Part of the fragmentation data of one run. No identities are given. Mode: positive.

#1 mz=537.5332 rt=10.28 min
281.283 (14), 282.267 (100), 283.271 (17), 299.294 (19), 300.297 (4)

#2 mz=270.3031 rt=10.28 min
102.102 (3), 184.188 (4), 186.203 (39), 187.204 (4), 204.044 (2), 226.238 (8), 227.239 (4), 254.234 (3), 270.303 (100)

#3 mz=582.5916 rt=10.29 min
281.282 (25), 282.268 (100), 283.271 (20), 299.294 (48), 300.301 (11), 537.534 (14), 538.541 (7)

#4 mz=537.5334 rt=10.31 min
281.283 (17), 282.267 (100), 283.271 (13), 299.294 (19)

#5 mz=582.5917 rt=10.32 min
281.282 (32), 282.268 (100), 283.272 (23), 299.294 (62), 300.300 (12), 301.302 (8), 537.530 (16), 538.532 (9)

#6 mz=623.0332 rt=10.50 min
248.965 (5), 269.925 (4), 331.943 (7), 351.963 (6), 371.960 (4), 373.956 (4), 393.963 (14), 413.971 (14), 415.967 (14), 455.984 (14), 475.988 (15), 477.985 (30), 540.001 (73), 541.014 (6), 558.017 (26), 619.444 (4), 621.397 (4), 623.031 (100)

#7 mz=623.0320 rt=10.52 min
290.916 (5), 291.926 (6), 331.945 (8), 351.953 (7), 353.955 (5), 373.958 (4), 393.965 (14), 413.973 (13), 455.985 (15), 475.987 (10), 477.988 (26), 478.986 (5), 540.003 (71), 541.006 (13), 558.015 (29), 559.019 (6), 621.403 (4), 623.031 (100)

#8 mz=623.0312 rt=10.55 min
289.936 (6), 291.925 (6), 300.315 (6), 331.948 (12), 351.953 (13), 353.953 (8), 393.963 (20), 413.969 (18), 415.967 (9), 455.984 (20), 457.987 (9), 475.989 (21), 477.983 (46), 494.005 (6), 540.004 (98), 541.012 (15), 558.017 (26), 623.031 (100)

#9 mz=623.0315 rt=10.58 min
289.933 (7), 329.957 (4), 331.949 (5), 351.962 (8), 352.938 (5), 393.966 (15), 413.973 (6), 415.965 (8), 455.983 (12), 457.980 (8), 475.987 (15), 477.986 (40), 540.003 (68), 541.005 (13), 558.017 (21), 620.452 (5), 621.411 (10), 623.030 (100)

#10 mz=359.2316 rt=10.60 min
90.948 (11), 158.943 (8), 357.200 (10), 359.231 (100)

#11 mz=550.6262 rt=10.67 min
223.045 (3), 548.308 (2), 550.625 (100)

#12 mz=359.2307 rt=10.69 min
357.161 (7), 357.195 (11), 359.232 (100)

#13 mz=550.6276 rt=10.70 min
298.338 (3), 550.626 (100)

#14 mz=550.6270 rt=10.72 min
225.025 (3), 284.997 (4), 285.109 (3), 298.336 (9), 550.627 (100)

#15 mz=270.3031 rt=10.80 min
102.100 (2), 184.187 (6), 185.194 (2), 186.203 (36), 187.207 (3), 205.031 (2), 226.205 (2), 226.237 (13), 227.236 (3), 254.232 (2), 268.253 (3), 270.303 (100)

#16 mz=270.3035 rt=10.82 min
69.038 (2), 102.100 (4), 114.101 (2), 148.063 (2), 184.188 (6), 186.203 (40), 187.203 (5), 226.236 (10), 268.251 (3), 270.303 (100)

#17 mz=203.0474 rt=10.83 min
123.020 (8), 128.120 (16), 135.952 (9), 159.072 (15), 163.006 (9), 170.065 (13), 188.023 (21), 201.226 (5), 203.047 (100)

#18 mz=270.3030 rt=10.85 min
83.057 (3), 85.071 (3), 102.101 (5), 114.105 (2), 156.150 (2), 184.188 (4), 186.204 (24), 187.203 (5), 226.239 (15), 227.239 (5), 270.303 (100)

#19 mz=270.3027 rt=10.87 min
83.058 (2), 97.074 (2), 102.102 (7), 158.169 (2), 184.186 (5), 186.203 (34), 187.205 (6), 226.234 (5), 227.240 (3), 230.123 (3), 268.252 (4), 270.302 (100)

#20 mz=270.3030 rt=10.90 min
102.101 (2), 186.204 (46), 187.206 (4), 226.237 (11), 227.243 (3), 270.302 (100)

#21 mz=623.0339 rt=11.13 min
269.927 (6), 289.929 (6), 329.954 (6), 331.948 (12), 373.957 (7), 391.966 (7), 393.963 (17), 413.974 (6), 415.964 (13), 455.981 (14), 475.985 (24), 477.992 (26), 478.980 (7), 540.003 (100), 541.008 (13), 558.015 (12), 621.415 (8), 623.033 (87)

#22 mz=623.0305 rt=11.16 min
204.957 (7), 289.933 (7), 331.942 (14), 333.944 (8), 351.955 (11), 373.956 (11), 393.966 (28), 395.959 (13), 413.968 (28), 455.989 (12), 457.985 (7), 475.989 (24), 477.985 (37), 540.006 (89), 540.991 (9), 558.015 (35), 621.415 (11), 623.029 (100)

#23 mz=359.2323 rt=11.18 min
357.192 (4), 359.234 (100)

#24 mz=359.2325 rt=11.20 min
90.948 (4), 357.156 (5), 357.192 (16), 357.254 (4), 359.234 (100)

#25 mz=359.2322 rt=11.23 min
357.195 (5), 359.231 (100)

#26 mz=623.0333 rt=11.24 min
287.941 (5), 289.935 (6), 291.924 (10), 349.954 (5), 351.961 (5), 353.951 (5), 393.966 (16), 411.983 (6), 413.970 (7), 415.966 (9), 455.986 (15), 475.986 (11), 477.988 (29), 540.004 (72), 541.002 (7), 558.018 (22), 621.426 (6), 623.032 (100)

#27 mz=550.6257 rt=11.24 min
298.333 (4), 547.389 (3), 548.614 (4), 550.627 (100)

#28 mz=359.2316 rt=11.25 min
331.178 (5), 357.190 (5), 359.231 (100)

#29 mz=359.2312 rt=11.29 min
90.949 (5), 357.197 (15), 359.232 (100)

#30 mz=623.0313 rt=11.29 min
125.967 (7), 289.934 (8), 331.941 (7), 333.947 (7), 351.949 (10), 353.942 (8), 393.963 (29), 415.968 (17), 416.959 (8), 455.988 (21), 457.979 (7), 475.990 (20), 477.986 (32), 478.977 (6), 540.004 (94), 541.007 (11), 558.015 (34), 623.032 (100)

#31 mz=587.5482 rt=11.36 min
558.008 (1), 587.548 (100)

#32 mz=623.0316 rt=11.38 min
274.922 (6), 287.935 (7), 290.917 (7), 300.316 (5), 311.939 (7), 353.951 (7), 393.966 (23), 413.975 (6), 415.970 (18), 455.986 (18), 475.984 (24), 477.984 (37), 478.990 (7), 540.005 (86), 541.015 (9), 558.014 (32), 621.435 (6), 623.031 (100)

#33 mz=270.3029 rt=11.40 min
69.038 (2), 83.058 (2), 86.030 (2), 128.117 (2), 186.203 (25), 226.237 (9), 230.125 (2), 270.302 (100)

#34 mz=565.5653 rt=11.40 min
90.949 (4), 158.943 (17), 226.934 (30), 264.254 (7), 281.285 (12), 282.268 (100), 283.272 (15), 284.280 (4), 299.295 (20), 300.298 (7), 309.314 (16), 310.300 (80), 311.302 (17), 327.329 (21), 328.331 (4), 563.395 (4), 565.560 (4)

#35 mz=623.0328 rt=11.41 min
245.926 (5), 248.899 (4), 300.320 (7), 329.950 (8), 351.949 (5), 393.965 (10), 394.968 (5), 413.972 (12), 415.973 (6), 455.984 (13), 475.990 (13), 477.988 (27), 538.011 (4), 540.003 (90), 541.010 (9), 558.016 (17), 621.416 (7), 623.030 (100)

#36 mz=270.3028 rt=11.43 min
85.070 (3), 86.067 (2), 102.102 (2), 177.029 (2), 184.188 (2), 186.202 (33), 187.208 (5), 204.046 (2), 226.238 (19), 227.241 (7), 270.301 (100)

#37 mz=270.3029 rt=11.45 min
102.099 (3), 128.118 (4), 158.168 (2), 186.203 (27), 204.042 (2), 226.240 (9), 227.241 (2), 268.250 (3), 270.302 (100)

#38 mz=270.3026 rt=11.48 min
85.071 (3), 102.101 (6), 134.980 (2), 186.203 (35), 187.205 (6), 204.042 (2), 226.237 (13), 228.242 (2), 268.252 (4), 270.302 (100)

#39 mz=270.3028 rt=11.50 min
69.039 (2), 102.099 (3), 114.103 (3), 142.138 (2), 156.152 (2), 158.169 (2), 184.187 (3), 186.203 (33), 187.205 (3), 204.040 (2), 226.238 (12), 227.238 (3), 254.233 (3), 268.252 (4), 270.303 (100)

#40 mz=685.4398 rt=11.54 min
226.940 (8), 254.986 (4), 263.117 (4), 356.062 (5), 683.430 (4), 683.652 (6), 685.439 (100)

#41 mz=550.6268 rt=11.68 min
223.045 (2), 298.335 (2), 299.334 (2), 547.375 (2), 550.627 (100)

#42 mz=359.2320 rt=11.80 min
90.949 (8), 158.944 (5), 357.197 (6), 359.231 (100)

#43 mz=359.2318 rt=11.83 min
90.948 (5), 138.046 (3), 158.943 (7), 357.194 (15), 359.232 (100)

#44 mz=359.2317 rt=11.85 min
90.947 (8), 357.155 (5), 357.198 (28), 359.231 (100)

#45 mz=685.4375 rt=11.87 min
355.056 (5), 683.349 (6), 683.644 (6), 685.436 (100)

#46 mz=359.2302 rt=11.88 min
90.948 (11), 158.942 (8), 226.938 (3), 315.117 (4), 327.181 (3), 357.155 (4), 357.195 (17), 359.232 (100)

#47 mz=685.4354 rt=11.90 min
411.380 (7), 682.277 (6), 682.635 (11), 683.647 (7), 685.438 (100)

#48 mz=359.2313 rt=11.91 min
90.948 (21), 158.945 (5), 313.189 (5), 331.173 (4), 357.162 (7), 357.199 (13), 359.233 (100)

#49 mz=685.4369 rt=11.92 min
355.061 (5), 683.431 (6), 685.437 (100)

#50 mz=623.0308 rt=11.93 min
125.965 (6), 331.940 (10), 373.952 (6), 393.959 (18), 411.976 (6), 413.971 (13), 415.970 (10), 416.954 (6), 455.986 (16), 457.988 (8), 475.985 (16), 477.985 (36), 478.984 (9), 540.004 (97), 541.005 (13), 558.013 (24), 559.022 (6), 623.031 (100)

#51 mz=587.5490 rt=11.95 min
158.943 (3), 584.579 (3), 585.440 (4), 587.549 (100)

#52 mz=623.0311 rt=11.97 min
287.940 (7), 329.954 (7), 331.945 (13), 351.953 (10), 353.944 (7), 393.963 (19), 395.955 (7), 413.969 (9), 415.965 (14), 455.985 (16), 456.981 (7), 475.990 (17), 477.985 (24), 540.002 (87), 541.005 (12), 558.014 (37), 621.406 (8), 623.032 (100)

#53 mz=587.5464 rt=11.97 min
90.952 (4), 158.942 (6), 587.549 (100)

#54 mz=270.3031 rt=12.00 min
83.055 (3), 100.084 (3), 184.188 (3), 186.204 (38), 226.236 (28), 227.241 (6), 268.255 (7), 270.303 (100)

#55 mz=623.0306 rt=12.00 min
158.941 (5), 289.932 (4), 300.321 (4), 393.961 (11), 411.971 (4), 413.973 (11), 415.970 (9), 455.984 (11), 457.969 (5), 475.990 (14), 477.986 (16), 540.003 (65), 541.010 (10), 558.011 (23), 559.128 (6), 619.420 (4), 621.419 (4), 623.034 (100)

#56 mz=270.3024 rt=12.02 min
114.107 (5), 132.963 (3), 158.167 (3), 186.205 (28), 187.207 (5), 226.237 (24), 227.239 (6), 268.188 (3), 268.247 (3), 270.303 (100)

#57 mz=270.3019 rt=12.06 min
102.101 (3), 184.191 (3), 186.203 (45), 226.235 (20), 227.241 (4), 268.252 (5), 270.304 (100)

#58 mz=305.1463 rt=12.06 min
91.027 (5), 168.985 (6), 247.083 (5), 305.146 (100)

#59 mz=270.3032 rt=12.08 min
100.085 (3), 133.048 (3), 134.981 (3), 184.190 (6), 186.204 (35), 187.207 (4), 226.237 (24), 268.253 (5), 270.302 (100)

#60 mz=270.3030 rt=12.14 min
69.037 (2), 83.056 (6), 97.074 (7), 102.101 (2), 134.980 (2), 156.159 (2), 184.187 (4), 186.203 (34), 187.077 (2), 187.205 (6), 204.045 (3), 226.237 (30), 227.243 (5), 268.258 (3), 270.302 (100)

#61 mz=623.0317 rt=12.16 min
289.933 (4), 311.939 (4), 331.944 (7), 351.951 (5), 353.949 (5), 393.964 (18), 395.955 (4), 413.970 (13), 415.968 (13), 455.983 (15), 457.978 (4), 475.990 (16), 477.985 (30), 540.004 (80), 541.007 (10), 558.014 (28), 623.033 (100)

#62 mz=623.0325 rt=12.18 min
289.933 (5), 331.946 (7), 351.951 (6), 393.966 (13), 413.970 (12), 415.968 (9), 455.982 (12), 457.983 (4), 475.990 (14), 477.986 (26), 478.987 (3), 540.004 (82), 541.005 (10), 558.016 (22), 559.019 (3), 623.032 (100)

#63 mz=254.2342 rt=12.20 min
83.055 (7), 109.075 (4), 156.153 (6), 184.872 (5), 210.205 (7), 212.220 (100), 213.223 (16), 254.234 (22)

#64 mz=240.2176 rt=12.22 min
69.037 (5), 83.058 (14), 97.074 (9), 111.089 (5), 114.104 (6), 128.120 (8), 196.187 (6), 198.204 (100), 199.208 (16), 240.217 (7)

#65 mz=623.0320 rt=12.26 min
269.925 (4), 289.931 (6), 331.945 (8), 351.951 (6), 353.946 (4), 393.963 (15), 395.959 (3), 413.969 (9), 415.965 (9), 455.982 (12), 457.977 (3), 475.990 (16), 477.985 (29), 478.980 (4), 540.005 (76), 541.007 (10), 558.015 (25), 623.031 (100)

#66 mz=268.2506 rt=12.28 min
83.056 (15), 85.073 (5), 86.067 (5), 92.034 (11), 95.060 (5), 97.074 (8), 100.085 (9), 123.093 (5), 128.119 (5), 148.064 (5), 186.203 (85), 192.901 (4), 207.193 (4), 210.907 (9), 226.237 (100), 227.240 (15), 235.047 (4), 268.250 (25)

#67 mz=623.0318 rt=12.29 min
269.924 (4), 289.931 (6), 290.916 (4), 329.948 (4), 331.945 (9), 351.952 (7), 393.964 (15), 413.973 (11), 415.965 (11), 455.983 (14), 457.979 (5), 475.989 (16), 477.986 (33), 540.004 (80), 541.006 (9), 558.016 (26), 623.032 (100)

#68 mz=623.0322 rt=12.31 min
289.932 (5), 331.946 (10), 351.951 (6), 353.947 (4), 393.964 (18), 413.971 (11), 415.966 (11), 455.983 (15), 457.979 (5), 475.991 (17), 477.985 (26), 478.985 (4), 540.004 (79), 541.008 (8), 558.015 (27), 623.032 (100)

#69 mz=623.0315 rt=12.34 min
289.932 (6), 291.927 (4), 331.945 (11), 351.952 (6), 393.964 (17), 395.959 (4), 413.971 (12), 415.967 (11), 455.983 (16), 457.978 (5), 475.990 (18), 477.985 (32), 478.984 (4), 540.004 (84), 541.008 (10), 558.015 (30), 623.032 (100)

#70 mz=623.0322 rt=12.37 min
289.932 (4), 331.945 (8), 351.951 (6), 353.947 (4), 393.964 (18), 413.971 (11), 415.968 (11), 455.982 (16), 457.980 (5), 475.989 (17), 477.986 (30), 478.985 (4), 540.004 (83), 541.007 (9), 558.015 (29), 623.032 (100)

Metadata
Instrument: maXis
Preparation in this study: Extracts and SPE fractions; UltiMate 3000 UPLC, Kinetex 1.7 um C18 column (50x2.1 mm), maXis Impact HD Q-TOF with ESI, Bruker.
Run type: pooled QC
Method: C18 reversed phase, ESI, maXis Q-TOF
Data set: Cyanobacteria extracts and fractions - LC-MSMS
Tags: Cyanobacteria
